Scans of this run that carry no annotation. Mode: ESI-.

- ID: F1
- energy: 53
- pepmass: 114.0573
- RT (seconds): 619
[50.7157,5]
[68.2642,6]
[86.0335,15]
[86.1621,5]
[93.6457,6]
[98.0486,5]
[101.5825,7]
[114.0574,100]

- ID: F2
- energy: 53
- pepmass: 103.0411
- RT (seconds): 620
[57.0344,49]
[59.0138,97]
[60.9065,20]
[73.0298,64]
[103.0414,100]

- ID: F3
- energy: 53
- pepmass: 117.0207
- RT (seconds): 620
[59.0136,22]
[73.0296,100]
[91.9754,22]
[99.9268,73]
[117.0212,18]

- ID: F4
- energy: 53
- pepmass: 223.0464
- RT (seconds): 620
[52.9278,85]
[74.0034,93]
[82.9326,78]
[89.8641,78]
[92.0062,82]
[99.0826,75]
[114.0600,84]
[115.0443,91]
[115.0527,77]
[118.0708,87]
[125.1482,83]
[128.9525,93]
[132.1623,100]
[137.8405,85]
[139.9176,89]
[150.9757,95]
[211.9827,82]
[212.7684,84]

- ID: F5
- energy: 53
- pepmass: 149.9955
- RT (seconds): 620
[106.0058,54]
[129.8960,42]
[149.9957,100]

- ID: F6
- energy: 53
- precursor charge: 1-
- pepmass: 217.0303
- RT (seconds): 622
[57.7161,74]
[71.0497,72]
[74.1636,84]
[110.5989,96]
[170.8379,83]
[189.7069,94]
[214.8357,100]

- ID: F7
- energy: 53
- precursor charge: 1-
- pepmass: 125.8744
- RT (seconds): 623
[50.4095,74]
[51.8159,70]
[52.8397,75]
[93.7075,100]
[100.7535,85]
[107.2480,97]
[117.1167,90]

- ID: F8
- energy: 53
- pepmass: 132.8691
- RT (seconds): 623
[71.0139,69]
[72.9934,24]
[115.0051,97]
[132.8692,100]

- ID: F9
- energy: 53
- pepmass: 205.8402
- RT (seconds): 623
[60.3439,81]
[117.1497,91]
[128.9521,87]
[136.0392,83]
[140.5079,98]
[142.5946,100]

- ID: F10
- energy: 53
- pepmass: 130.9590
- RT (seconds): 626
[85.0301,76]
[85.0666,100]
[86.9414,44]
[92.8607,33]

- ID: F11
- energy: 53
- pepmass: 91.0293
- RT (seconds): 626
[57.9888,26]
[87.9383,23]
[88.9795,30]
[91.0294,100]

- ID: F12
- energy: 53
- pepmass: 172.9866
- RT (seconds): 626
[65.9933,22]
[82.0933,20]
[89.0250,100]
[121.0211,23]

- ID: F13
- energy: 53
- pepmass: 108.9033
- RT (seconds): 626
[50.1168,73]
[51.0079,61]
[52.6231,65]
[54.8724,65]
[65.6543,64]
[66.1163,91]
[75.9212,73]
[94.8200,79]
[108.9035,100]

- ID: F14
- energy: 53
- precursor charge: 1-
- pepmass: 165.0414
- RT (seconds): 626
[60.9624,70]
[71.1308,77]
[71.7602,75]
[77.6445,83]
[80.0010,66]
[80.5501,79]
[80.8177,80]
[85.1099,77]
[105.3388,68]
[115.5542,78]
[132.7989,100]

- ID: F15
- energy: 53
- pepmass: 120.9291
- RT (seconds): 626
[65.0122,88]
[85.0056,97]
[87.9072,100]

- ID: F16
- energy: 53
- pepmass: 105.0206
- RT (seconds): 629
[50.7473,34]
[63.2841,41]
[74.6056,40]
[84.5290,51]
[97.0465,48]
[105.0207,100]

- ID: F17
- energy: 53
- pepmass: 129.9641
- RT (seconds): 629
[61.2583,33]
[74.3235,35]
[91.9754,100]
[102.5675,33]

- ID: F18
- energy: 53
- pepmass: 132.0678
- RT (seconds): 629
[52.0104,49]
[53.0608,48]
[91.9752,100]
[132.0678,69]

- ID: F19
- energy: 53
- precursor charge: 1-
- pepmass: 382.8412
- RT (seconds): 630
[51.0732,49]
[91.9716,57]
[91.9768,100]
[165.1948,66]
[170.1847,72]
[244.7408,66]

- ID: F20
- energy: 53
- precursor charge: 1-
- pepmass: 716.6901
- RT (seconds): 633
[61.0180,12]
[126.1388,16]
[128.9609,100]
[296.8831,22]
[380.8441,48]
[464.8040,37]
[574.5356,16]
[582.7756,18]
[583.8849,16]

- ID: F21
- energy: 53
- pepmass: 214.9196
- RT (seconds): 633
[56.9207,93]
[60.8582,78]
[72.7131,78]
[75.7577,79]
[87.7259,95]
[119.6351,99]
[139.1866,100]
[212.3698,99]

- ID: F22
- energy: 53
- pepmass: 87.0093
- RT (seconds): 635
[51.0047,5]
[87.0095,100]

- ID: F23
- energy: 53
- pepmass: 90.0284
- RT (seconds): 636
[64.0526,3]
[68.6335,3]
[78.0170,3]
[83.4349,4]
[90.0285,100]

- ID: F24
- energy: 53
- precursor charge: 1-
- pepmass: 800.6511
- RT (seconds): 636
[64.9175,11]
[74.8748,10]
[128.9612,100]
[212.8917,14]
[242.9524,11]
[380.8433,16]
[464.8054,30]
[548.7645,13]

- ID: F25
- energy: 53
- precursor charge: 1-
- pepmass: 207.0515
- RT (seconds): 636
[60.0264,27]
[91.9729,100]
[101.1124,28]
[185.0035,33]

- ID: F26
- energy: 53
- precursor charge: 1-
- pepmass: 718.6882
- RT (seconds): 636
[91.9729,72]
[128.9614,100]
[298.8805,28]
[382.8420,43]
[393.4511,27]
[464.8041,36]
[466.8048,60]
[550.7662,36]

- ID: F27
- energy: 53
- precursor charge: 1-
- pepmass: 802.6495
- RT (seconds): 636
[128.9611,100]
[150.0994,15]
[322.3881,17]
[327.9414,20]
[380.8458,23]
[464.8053,22]
[510.6838,17]
[599.6690,21]

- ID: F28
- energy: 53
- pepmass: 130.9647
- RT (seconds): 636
[85.0299,79]
[85.0665,100]
[91.9721,49]
[91.9773,62]

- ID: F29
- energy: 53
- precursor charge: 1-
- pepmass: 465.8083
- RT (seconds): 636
[55.0861,46]
[91.9747,100]
[123.0909,62]
[166.0827,49]
[178.0110,52]
[230.9876,65]

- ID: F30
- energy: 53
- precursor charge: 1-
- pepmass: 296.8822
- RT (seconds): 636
[91.9732,100]
[109.4296,65]

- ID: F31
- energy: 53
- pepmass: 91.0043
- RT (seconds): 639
[56.6462,88]
[58.5958,100]
[59.3193,80]

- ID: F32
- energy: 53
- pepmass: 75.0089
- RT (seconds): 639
[55.9276,4]
[75.0090,100]

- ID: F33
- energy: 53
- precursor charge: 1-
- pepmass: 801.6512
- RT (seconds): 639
[56.9012,26]
[91.9727,100]
[128.8857,31]
[128.9611,65]
[172.0665,32]
[303.0328,38]

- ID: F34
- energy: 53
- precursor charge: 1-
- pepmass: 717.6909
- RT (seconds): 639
[91.9734,100]
[92.0337,42]
[128.9616,48]
[196.0040,47]
[236.9435,41]
[261.1267,43]
[267.9131,42]
[278.8757,40]

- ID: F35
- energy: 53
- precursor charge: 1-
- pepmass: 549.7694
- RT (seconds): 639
[56.2274,71]
[72.7219,79]
[87.5507,97]
[117.6661,88]
[138.4442,91]
[145.1799,80]
[148.5214,81]
[150.6767,84]
[158.0649,86]
[190.0012,100]
[397.6010,96]

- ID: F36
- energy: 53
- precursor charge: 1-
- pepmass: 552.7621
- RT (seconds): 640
[91.9753,100]
[103.1383,20]
[136.1709,26]
[283.2648,24]

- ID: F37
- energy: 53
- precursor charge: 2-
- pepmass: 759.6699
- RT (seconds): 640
[128.9607,100]
[212.0894,81]
[285.4347,92]
[359.4669,88]
[514.4780,96]
[785.5970,100]

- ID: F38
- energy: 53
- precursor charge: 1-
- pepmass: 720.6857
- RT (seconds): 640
[91.9769,100]
[128.9609,92]
[171.2070,48]
[382.8432,65]

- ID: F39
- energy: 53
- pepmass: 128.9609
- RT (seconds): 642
[53.1126,82]
[85.7003,82]
[87.5805,100]
[121.0578,87]

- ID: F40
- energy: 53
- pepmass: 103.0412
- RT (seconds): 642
[57.0344,63]
[59.0137,83]
[73.0297,45]
[103.0412,100]

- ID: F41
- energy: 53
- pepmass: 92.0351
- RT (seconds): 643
[52.0096,11]
[85.8692,11]
[92.0354,100]

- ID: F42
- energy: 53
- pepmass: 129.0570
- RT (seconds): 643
[51.0573,67]
[59.0137,66]
[59.8139,68]
[62.2848,74]
[66.9261,94]
[81.7042,100]
[91.3235,90]

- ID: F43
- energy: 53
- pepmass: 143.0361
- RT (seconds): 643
[50.6275,71]
[51.7000,78]
[51.9264,76]
[60.6230,85]
[67.8854,87]
[87.2338,95]
[91.9736,100]

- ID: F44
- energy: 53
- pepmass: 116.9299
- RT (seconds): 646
[71.0503,68]
[72.8749,45]
[73.0296,100]
[99.9270,38]
[116.9299,67]

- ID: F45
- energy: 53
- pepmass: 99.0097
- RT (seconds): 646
[50.3747,30]
[59.1875,30]
[62.3837,30]
[66.4337,29]
[68.2368,34]
[70.4290,33]
[71.0138,38]
[85.7484,35]
[99.0096,100]

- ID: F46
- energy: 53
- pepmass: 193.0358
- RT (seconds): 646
[56.3589,72]
[59.4140,73]
[78.2290,84]
[79.1769,88]
[79.3093,72]
[85.0459,78]
[119.6022,89]
[126.4855,100]
[170.7041,98]

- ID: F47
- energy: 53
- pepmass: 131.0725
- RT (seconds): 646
[53.8016,32]
[54.3029,32]
[66.2702,32]
[72.7295,33]
[85.0300,76]
[85.0663,100]
[119.6431,34]
[119.7620,36]
[131.0726,57]

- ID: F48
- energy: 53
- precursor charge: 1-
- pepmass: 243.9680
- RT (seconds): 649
[52.9741,93]
[55.0037,84]
[61.8316,76]
[65.1090,84]
[75.2666,84]
[84.2538,92]
[151.1773,100]

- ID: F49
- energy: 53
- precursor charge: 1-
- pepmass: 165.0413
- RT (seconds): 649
[75.0090,100]
[91.9728,32]
[111.8445,25]
[137.0958,24]
[152.8932,27]
[157.9725,29]
[165.0416,64]

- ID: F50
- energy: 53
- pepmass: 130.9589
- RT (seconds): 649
[58.0844,54]
[73.0301,74]
[73.9793,68]
[78.0458,57]
[85.0662,100]
[115.0621,68]

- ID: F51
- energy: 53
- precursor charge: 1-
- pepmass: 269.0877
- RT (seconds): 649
[54.7075,14]
[55.4225,13]
[63.3892,17]
[82.9935,17]
[83.2802,14]
[89.0250,100]
[125.1187,15]
[127.5797,14]

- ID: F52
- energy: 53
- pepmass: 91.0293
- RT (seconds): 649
[67.9990,19]
[80.0744,19]
[80.9067,18]
[91.0293,100]

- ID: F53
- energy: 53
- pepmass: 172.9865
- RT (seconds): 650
[89.0250,100]
[107.9597,32]
[154.9485,47]
[157.1301,31]

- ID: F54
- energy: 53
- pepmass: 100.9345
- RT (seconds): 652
[55.0188,32]
[59.0137,58]
[71.0139,35]
[73.0297,100]

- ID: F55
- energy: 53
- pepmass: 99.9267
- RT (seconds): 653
[52.3156,83]
[52.5114,75]
[52.5737,70]
[66.6324,72]
[81.0668,100]

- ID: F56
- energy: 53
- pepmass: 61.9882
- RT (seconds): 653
[61.9882,100]

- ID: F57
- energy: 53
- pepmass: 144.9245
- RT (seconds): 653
[61.4750,81]
[80.4758,95]
[108.2683,100]
[117.7060,89]
[122.6967,99]

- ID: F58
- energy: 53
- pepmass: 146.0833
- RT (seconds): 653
[52.0425,9]
[53.7680,10]
[58.5568,9]
[59.0137,100]
[61.2162,9]
[65.1778,11]
[88.3045,11]
[93.4782,10]
[98.4368,11]
[146.0835,26]

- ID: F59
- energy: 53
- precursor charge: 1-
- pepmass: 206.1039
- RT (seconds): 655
[57.1792,83]
[64.1392,94]
[73.5094,100]
[96.2397,100]
[110.0106,93]
[117.8524,85]
[142.4760,99]
[142.4885,85]
[158.5486,95]

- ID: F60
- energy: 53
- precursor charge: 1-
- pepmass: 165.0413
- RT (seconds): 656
[66.0097,8]
[79.9577,100]
[80.9656,5]
[124.0087,55]

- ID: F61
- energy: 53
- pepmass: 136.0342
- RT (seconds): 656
[74.0250,29]
[75.0090,100]
[75.1072,26]
[76.0125,85]
[136.0342,70]

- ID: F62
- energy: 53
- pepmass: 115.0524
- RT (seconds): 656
[51.6686,58]
[53.5893,47]
[57.1787,48]
[65.4842,57]
[71.3762,65]
[97.0417,100]
[102.6031,55]

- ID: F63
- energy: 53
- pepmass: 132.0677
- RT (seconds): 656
[76.0706,31]
[86.0618,41]
[88.0772,40]
[112.0416,100]
[132.0677,91]

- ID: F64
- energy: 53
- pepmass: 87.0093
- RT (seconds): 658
[59.0136,9]
[72.9934,13]
[76.9775,10]
[85.0831,9]
[87.0094,100]

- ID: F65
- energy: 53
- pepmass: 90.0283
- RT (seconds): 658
[62.3842,3]
[67.6926,4]
[68.0868,4]
[82.6183,4]
[90.0285,100]

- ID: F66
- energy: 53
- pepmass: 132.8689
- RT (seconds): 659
[71.0138,15]
[87.8672,6]
[115.0049,17]
[132.8691,100]

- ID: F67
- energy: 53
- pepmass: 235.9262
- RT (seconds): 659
[62.6937,74]
[80.5146,89]
[89.8345,100]
[129.7909,82]
[137.6627,89]

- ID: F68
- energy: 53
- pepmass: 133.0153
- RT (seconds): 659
[71.0138,62]
[91.9737,41]
[115.0049,100]
[133.0158,33]

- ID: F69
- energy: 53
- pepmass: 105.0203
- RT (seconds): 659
[61.9721,26]
[72.9931,31]
[74.9480,29]
[75.0090,35]
[91.9769,38]
[105.0203,100]

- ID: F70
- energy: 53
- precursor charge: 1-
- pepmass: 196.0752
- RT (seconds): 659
[66.3593,74]
[71.3728,87]
[77.6310,79]
[91.9744,100]
[96.8247,80]
[97.4911,80]
[102.3247,85]
[104.0603,87]
[115.0086,90]

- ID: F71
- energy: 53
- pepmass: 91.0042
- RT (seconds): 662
[56.9234,94]
[70.2531,87]
[71.5242,100]
[84.8038,96]

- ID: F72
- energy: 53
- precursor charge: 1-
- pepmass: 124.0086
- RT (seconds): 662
[79.9577,100]
[91.9754,15]
[124.0087,61]

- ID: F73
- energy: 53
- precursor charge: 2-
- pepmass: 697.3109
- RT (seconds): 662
[136.1367,31]
[150.4167,28]
[201.6286,29]
[235.7363,28]
[301.9826,28]
[316.4108,34]
[429.1385,30]
[697.3105,100]

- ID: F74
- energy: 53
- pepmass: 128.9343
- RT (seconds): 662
[51.7394,80]
[80.2065,100]

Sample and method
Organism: Rattus norvegicus
MS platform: Thermo Q Exactive Orbitrap
Preparation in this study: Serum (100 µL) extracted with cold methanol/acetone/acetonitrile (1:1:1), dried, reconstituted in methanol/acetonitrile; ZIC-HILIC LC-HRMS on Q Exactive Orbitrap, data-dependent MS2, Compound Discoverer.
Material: serum
Treatment: fluoxetine
Dose: 15 mg/kg/day
Time: 3 weeks treatment
Health: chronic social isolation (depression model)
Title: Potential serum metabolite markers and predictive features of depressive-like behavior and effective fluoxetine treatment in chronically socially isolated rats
